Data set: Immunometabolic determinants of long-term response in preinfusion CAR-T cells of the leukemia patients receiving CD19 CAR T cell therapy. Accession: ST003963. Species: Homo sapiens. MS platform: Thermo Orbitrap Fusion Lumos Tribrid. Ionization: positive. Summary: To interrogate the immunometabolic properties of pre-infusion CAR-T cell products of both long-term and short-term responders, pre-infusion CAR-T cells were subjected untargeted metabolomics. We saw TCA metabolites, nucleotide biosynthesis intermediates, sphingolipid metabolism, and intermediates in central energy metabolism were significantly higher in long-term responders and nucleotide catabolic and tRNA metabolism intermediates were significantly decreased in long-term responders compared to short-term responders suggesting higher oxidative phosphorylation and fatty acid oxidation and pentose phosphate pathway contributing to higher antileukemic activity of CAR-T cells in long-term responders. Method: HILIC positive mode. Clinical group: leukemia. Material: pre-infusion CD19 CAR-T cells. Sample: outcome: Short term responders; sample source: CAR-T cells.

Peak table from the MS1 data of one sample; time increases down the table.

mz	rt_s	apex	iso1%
170.118	5	6.1e5	-
212.164	5	4.0e5	-
196.004	5	3.3e5	-
158.972	5	2.8e5	-
231.135	5	2.6e5	-
217.105	5	2.4e5	-
281.994	5	2.2e5	-
102.055	5	1.7e5	-
171.113	5	1.6e5	-
126.055	5	1.3e5	-
123.066	5	1.3e5	-
122.060	5	1.3e5	-
138.969	5	1.1e5	-
256.155	5	1.1e5	-
175.108	5	1.0e5	-
239.164	6	1.1e5	-
104.071	7	2.1e5	-
336.202	7	2.1e5	-
258.206	7	1.7e5	-
88.039	7	1.6e5	-
182.081	7	1.6e5	-
209.117	7	1.6e5	-
161.092	7	1.3e5	-
75.055	7	1.1e5	-
73.040	7	9.9e4	-
189.114	7	2.2e5	-
220.119	7	2.1e5	-
197.103	7	1.6e5	-
176.106	7	1.6e5	-
79.042	7	1.4e5	-
187.098	7	1.3e5	-
167.081	7	1.2e5	-
392.228	7	1.1e5	-
155.070	7	1.1e5	-
221.103	7	1.1e5	-
136.112	8	2.4e5	-
157.134	8	1.3e5	-
196.126	8	1.2e5	-
223.133	8	1.1e5	-
192.102	8	1.0e5	-
113.107	8	1.1e6	-
75.995	8	1.8e5	-
212.991	8	1.8e5	-
257.151	8	9.9e4	-
310.919	9	1.5e5	-
242.175	9	1.3e5	-
169.133	9	1.1e5	-
341.196	9	1.0e5	-
124.052	10	5.0e5	-
283.154	10	1.3e5	-
140.986	10	1.1e5	-
210.160	10	1.1e5	-
136.971	10	1.1e5	-
123.080	10	8.8e5	-
97.065	10	4.0e5	-
168.982	10	3.2e5	-
146.154	10	1.3e5	-
122.102	11	9.8e4	-
178.986	12	3.0e5	-
136.076	12	1.3e5	-
180.982	12	1.3e5	-
348.202	12	1.1e5	-
100.059	13	1.3e5	-
170.154	13	1.0e5	-
311.185	13	1.1e5	-
394.154	14	1.5e5	-
355.952	14	1.1e5	-
352.142	14	1.0e5	-
137.071	14	1.8e5	-
151.087	14	1.8e5	-
664.457	14	1.3e5	-
438.990	14	1.3e5	-
114.074	14	1.2e5	-
121.076	14	1.2e5	-
300.989	14	1.1e5	-
300.202	14	1.1e5	-
127.075	14	9.9e4	-
106.065	14	9.7e4	-
163.098	15	1.2e6	8
122.071	15	1.1e6	-
137.082	15	4.4e5	-
150.103	15	2.5e5	-
392.246	15	1.2e5	-
114.091	15	9.3e5	-
214.144	15	5.8e5	-
111.055	15	4.1e5	-
354.337	15	1.5e5	-
197.103	15	1.3e5	-
320.207	15	1.1e5	-
294.206	15	9.9e4	-
209.013	16	6.5e5	-
198.149	16	4.8e5	-
179.118	16	2.1e5	-
169.002	16	2.0e5	-
197.128	16	1.5e5	-
193.006	16	1.5e5	-
164.107	16	1.5e5	-
113.107	17	1.0e6	8
124.052	17	5.2e5	-
167.986	17	4.0e5	-
150.091	17	1.8e5	-
151.975	17	1.6e5	-
88.112	17	1.3e5	-
156.991	17	1.2e5	-
362.217	17	1.1e5	-
335.295	17	1.1e5	-
123.080	17	9.7e5	-
251.128	17	9.7e4	-
126.111	18	2.3e5	-
97.065	18	3.6e5	-
194.118	18	1.5e5	-
180.138	18	1.2e5	-
256.916	18	1.2e5	-
360.202	18	9.7e4	-
165.991	19	9.9e5	-
152.047	19	3.0e5	-
223.926	19	1.3e5	-
210.113	19	1.1e5	-
184.002	19	2.2e5	-
270.146	21	1.4e5	-
215.104	21	1.4e5	-
196.995	21	1.2e5	-
256.131	21	1.1e5	-
112.087	21	7.8e5	-
149.082	21	7.1e5	-
161.082	21	6.8e5	-
136.087	21	6.7e5	-
179.093	21	6.6e5	-
151.098	21	6.5e5	-
138.103	21	5.8e5	-
96.068	21	5.5e5	-
101.035	21	5.0e5	-
145.097	21	4.7e5	-
137.082	21	4.7e5	-
96.056	21	4.5e5	-
76.039	21	4.3e5	-
121.064	21	4.1e5	-
100.063	21	4.1e5	-
86.084	21	3.7e5	-
165.113	21	3.5e5	-
138.066	21	3.4e5	-
119.081	21	3.2e5	-
190.109	21	3.2e5	-
200.093	21	3.1e5	-
188.093	21	3.1e5	-
165.077	21	3.0e5	-
84.056	21	2.9e5	-
217.120	21	2.7e5	-
135.080	21	2.7e5	-
178.109	21	2.4e5	-
229.120	21	2.2e5	-
181.109	21	2.2e5	-
108.056	21	2.0e5	-
142.098	21	1.9e5	-
164.118	21	1.8e5	-
183.088	21	1.8e5	-
189.114	21	1.8e5	-
220.119	21	1.7e5	-
206.104	21	1.5e5	-
262.130	21	1.4e5	-
82.052	21	1.2e5	-
139.098	21	1.1e5	-
153.077	21	1.0e5	-
191.129	21	1.0e5	-
126.103	22	6.9e5	-
153.114	22	3.9e5	-
128.118	22	1.2e5	-
344.228	22	1.0e5	-
302.196	22	1.0e5	-
113.107	23	1.1e6	-
265.004	23	1.2e5	-
254.175	23	1.1e5	-
295.190	23	1.1e5	-
123.080	24	7.0e5	-
151.979	25	1.0e5	-
97.065	25	4.0e5	-
141.983	25	3.3e5	-
138.091	26	8.9e5	-
435.179	26	2.1e5	-
110.060	26	2.0e5	-
142.123	26	1.5e5	-
334.186	26	1.3e5	-
396.347	26	1.9e5	-
214.983	26	1.9e5	-
177.139	26	1.9e5	-
227.212	26	1.5e5	-
251.164	26	1.1e5	-
113.107	27	1.0e6	-
124.052	27	5.7e5	-
210.009	27	4.2e5	-
265.163	27	3.0e5	-
397.963	27	2.7e5	35
186.993	27	2.4e5	-
169.966	27	2.4e5	-
227.009	27	1.9e5	-
402.988	27	1.7e5	-
154.044	27	1.6e5	-
214.988	27	1.5e5	-
308.186	27	1.3e5	-
210.112	27	1.2e5	-
